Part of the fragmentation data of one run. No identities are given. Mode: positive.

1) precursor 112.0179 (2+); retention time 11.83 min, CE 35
42.034 (25), 75.935 (13), 88.503 (100), 97.508 (23), 100.011 (47), 116.962 (62), 134.972 (16), 157.988 (6)

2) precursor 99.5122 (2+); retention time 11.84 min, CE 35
42.034 (7), 43.018 (20), 44.049 (18), 55.054 (100), 56.049 (8), 57.057 (8), 58.029 (4), 58.065 (11), 70.065 (10), 72.080 (46), 82.065 (6), 83.085 (10)

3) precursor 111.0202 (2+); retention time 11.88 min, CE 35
42.034 (25), 43.018 (6), 70.065 (8), 75.935 (11), 88.503 (100), 97.508 (19), 100.011 (46), 116.962 (57), 134.972 (12), 157.988 (5)

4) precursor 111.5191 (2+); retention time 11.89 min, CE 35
42.034 (27), 43.018 (4), 75.935 (11), 88.503 (100), 97.508 (24), 100.011 (48), 111.519 (11), 116.962 (65), 134.972 (14), 157.988 (6)

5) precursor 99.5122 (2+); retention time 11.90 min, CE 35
42.034 (23), 43.018 (35), 44.049 (29), 53.038 (5), 55.054 (100), 56.049 (17), 57.044 (6), 57.057 (8), 58.052 (5), 58.065 (20), 70.065 (10), 72.080 (62), 82.065 (16), 83.085 (13), 85.088 (4)

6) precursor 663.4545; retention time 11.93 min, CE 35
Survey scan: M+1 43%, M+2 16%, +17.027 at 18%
89.059 (5), 251.046 (4), 327.077 (65), 383.140 (78), 439.202 (79), 495.265 (100), 551.327 (31), 607.390 (26), 663.452 (21)

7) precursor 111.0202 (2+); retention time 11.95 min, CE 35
42.034 (27), 43.018 (12), 70.065 (14), 75.935 (12), 88.503 (100), 97.508 (21), 100.011 (48), 116.962 (63), 134.972 (14), 157.988 (6), 178.290 (4)

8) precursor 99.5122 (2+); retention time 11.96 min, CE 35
42.034 (17), 43.018 (23), 44.049 (21), 55.054 (100), 56.049 (12), 57.057 (7), 58.052 (8), 58.065 (12), 70.065 (11), 72.080 (44), 82.065 (7), 83.085 (9)

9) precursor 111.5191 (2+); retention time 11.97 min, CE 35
42.034 (26), 43.018 (6), 58.932 (4), 70.065 (5), 75.935 (17), 88.503 (100), 97.508 (20), 100.011 (51), 111.519 (9), 116.962 (67), 134.972 (12), 157.988 (6), 178.287 (4)

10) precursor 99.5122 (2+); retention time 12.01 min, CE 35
41.038 (4), 42.034 (12), 43.018 (29), 44.049 (19), 53.038 (4), 55.054 (100), 56.049 (8), 57.044 (5), 57.057 (6), 58.065 (9), 70.065 (11), 72.080 (43), 82.065 (5), 83.085 (11), 178.289 (14)

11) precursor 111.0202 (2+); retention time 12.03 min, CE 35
42.034 (38), 43.018 (15), 55.054 (6), 58.932 (6), 75.935 (21), 79.497 (4), 88.503 (92), 91.005 (4), 93.946 (6), 97.508 (41), 100.011 (100), 116.962 (79), 134.972 (36), 157.988 (22), 178.287 (4)

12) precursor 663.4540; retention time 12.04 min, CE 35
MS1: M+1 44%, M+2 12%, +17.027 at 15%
251.047 (6), 327.078 (67), 383.140 (77), 439.202 (80), 495.265 (100), 551.327 (37), 607.390 (39), 663.452 (31)

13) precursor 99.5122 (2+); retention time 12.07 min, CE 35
42.034 (24), 43.018 (32), 44.049 (23), 55.054 (100), 56.049 (18), 57.044 (7), 57.057 (7), 58.029 (4), 58.052 (13), 58.065 (12), 70.065 (10), 72.068 (11), 72.080 (48), 82.065 (10), 83.085 (9)

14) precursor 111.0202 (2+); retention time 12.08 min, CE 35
42.034 (37), 43.018 (14), 55.054 (6), 58.932 (6), 70.065 (10), 75.935 (16), 88.503 (100), 93.946 (6), 97.508 (37), 100.011 (92), 116.962 (76), 134.972 (33), 157.988 (18)

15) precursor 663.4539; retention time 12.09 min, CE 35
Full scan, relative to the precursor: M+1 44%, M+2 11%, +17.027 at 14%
251.047 (5), 327.078 (54), 383.140 (70), 439.202 (75), 495.265 (100), 551.328 (29), 607.390 (34), 663.452 (22)

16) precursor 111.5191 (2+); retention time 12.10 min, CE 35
42.034 (22), 43.018 (7), 75.935 (10), 88.503 (100), 97.508 (16), 100.011 (39), 111.519 (5), 116.962 (53), 134.972 (9)

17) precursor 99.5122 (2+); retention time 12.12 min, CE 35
42.034 (15), 43.018 (26), 44.049 (22), 55.054 (100), 56.049 (12), 57.044 (5), 57.057 (5), 58.065 (14), 70.065 (9), 72.080 (45), 82.065 (8), 83.085 (11)

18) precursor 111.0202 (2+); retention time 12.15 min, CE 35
42.034 (36), 43.018 (18), 55.054 (7), 70.065 (18), 75.935 (11), 88.503 (100), 91.005 (5), 93.069 (5), 93.946 (4), 97.508 (40), 100.011 (93), 116.962 (61), 134.972 (32), 157.988 (16)

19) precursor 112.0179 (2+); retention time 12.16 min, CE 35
42.034 (26), 44.049 (4), 70.065 (9), 75.935 (10), 88.503 (100), 89.005 (4), 97.508 (13), 100.011 (33), 116.962 (50), 134.972 (8)

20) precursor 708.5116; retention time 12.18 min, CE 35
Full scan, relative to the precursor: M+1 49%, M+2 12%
97.065 (9), 327.077 (24), 328.081 (29), 329.084 (10), 373.136 (8), 383.140 (29), 384.143 (56), 385.146 (38), 439.202 (28), 440.206 (71), 441.210 (63), 495.265 (13), 496.268 (77), 497.271 (100), 552.330 (31), 553.334 (53), 609.396 (43), 665.459 (91)

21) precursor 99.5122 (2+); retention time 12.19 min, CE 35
42.034 (7), 43.018 (18), 44.049 (21), 55.054 (100), 56.049 (8), 57.057 (10), 58.065 (11), 70.065 (10), 72.080 (50), 83.085 (9), 149.599 (9), 149.609 (13), 149.619 (13), 149.629 (8)

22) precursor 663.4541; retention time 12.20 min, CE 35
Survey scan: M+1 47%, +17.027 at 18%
327.077 (40), 383.140 (61), 439.202 (70), 495.265 (100), 551.327 (32), 607.390 (35), 663.452 (20)

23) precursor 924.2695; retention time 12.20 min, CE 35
91.057 (27), 149.044 (17), 167.055 (10), 223.063 (18), 225.043 (25), 268.978 (9), 281.051 (20), 283.030 (8), 285.009 (67), 297.082 (8), 299.061 (54), 341.017 (15), 355.069 (100), 359.027 (47), 371.100 (55), 429.088 (51), 445.119 (21), 503.107 (6)

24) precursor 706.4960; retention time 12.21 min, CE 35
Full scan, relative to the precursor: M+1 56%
74.003 (11), 89.060 (22), 184.072 (14), 229.254 (12), 264.713 (14), 327.078 (19), 330.135 (13), 383.140 (60), 424.695 (13), 439.202 (67), 495.265 (100), 496.266 (17), 551.330 (29), 607.391 (20), 663.451 (53)

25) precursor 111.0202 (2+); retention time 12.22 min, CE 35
42.034 (36), 43.018 (22), 55.054 (9), 58.932 (5), 70.065 (8), 75.935 (16), 88.503 (100), 93.070 (5), 97.508 (38), 100.011 (90), 116.961 (75), 134.972 (34), 157.988 (18), 178.287 (5)

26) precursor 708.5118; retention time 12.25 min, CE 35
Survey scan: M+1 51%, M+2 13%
327.077 (17), 328.082 (17), 383.141 (31), 384.144 (52), 385.146 (34), 439.204 (17), 440.206 (68), 441.208 (49), 495.265 (24), 496.268 (82), 497.272 (100), 552.331 (21), 553.334 (47), 608.395 (15), 609.396 (44), 626.683 (10), 664.456 (14), 665.459 (99)

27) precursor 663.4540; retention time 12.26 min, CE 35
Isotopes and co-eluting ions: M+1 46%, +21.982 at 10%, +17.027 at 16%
327.078 (37), 383.140 (52), 439.202 (67), 495.265 (100), 551.328 (37), 607.390 (38), 663.452 (23)

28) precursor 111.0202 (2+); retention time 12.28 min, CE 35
42.034 (22), 43.018 (15), 55.054 (6), 70.065 (13), 75.935 (9), 79.498 (6), 88.503 (100), 93.070 (4), 97.508 (10), 100.011 (33), 116.962 (50), 134.972 (8), 178.286 (6)

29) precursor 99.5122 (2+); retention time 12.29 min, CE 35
42.034 (8), 43.018 (16), 44.049 (23), 55.054 (100), 56.049 (10), 57.057 (7), 58.065 (12), 70.065 (10), 72.080 (43), 82.065 (7), 83.085 (10), 149.596 (5), 149.606 (10), 149.617 (12), 149.626 (6)

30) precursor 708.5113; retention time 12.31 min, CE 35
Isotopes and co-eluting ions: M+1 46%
73.892 (19), 98.129 (19), 140.071 (18), 274.175 (18), 327.077 (20), 383.138 (21), 384.143 (76), 385.147 (24), 439.203 (38), 440.206 (77), 441.208 (57), 496.269 (99), 497.272 (100), 527.224 (18), 552.331 (31), 553.335 (55), 609.398 (46), 665.460 (82)

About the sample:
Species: Homo sapiens
MS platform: Thermo Orbitrap Fusion Lumos Tribrid
Time: day 28 after CAR T infusion
Material: bone marrow serum
Treatment: CD19 CAR T cell therapy
Method: reversed-phase positive
Clinical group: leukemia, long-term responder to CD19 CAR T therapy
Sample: sample source: Bone marrow serum
Title: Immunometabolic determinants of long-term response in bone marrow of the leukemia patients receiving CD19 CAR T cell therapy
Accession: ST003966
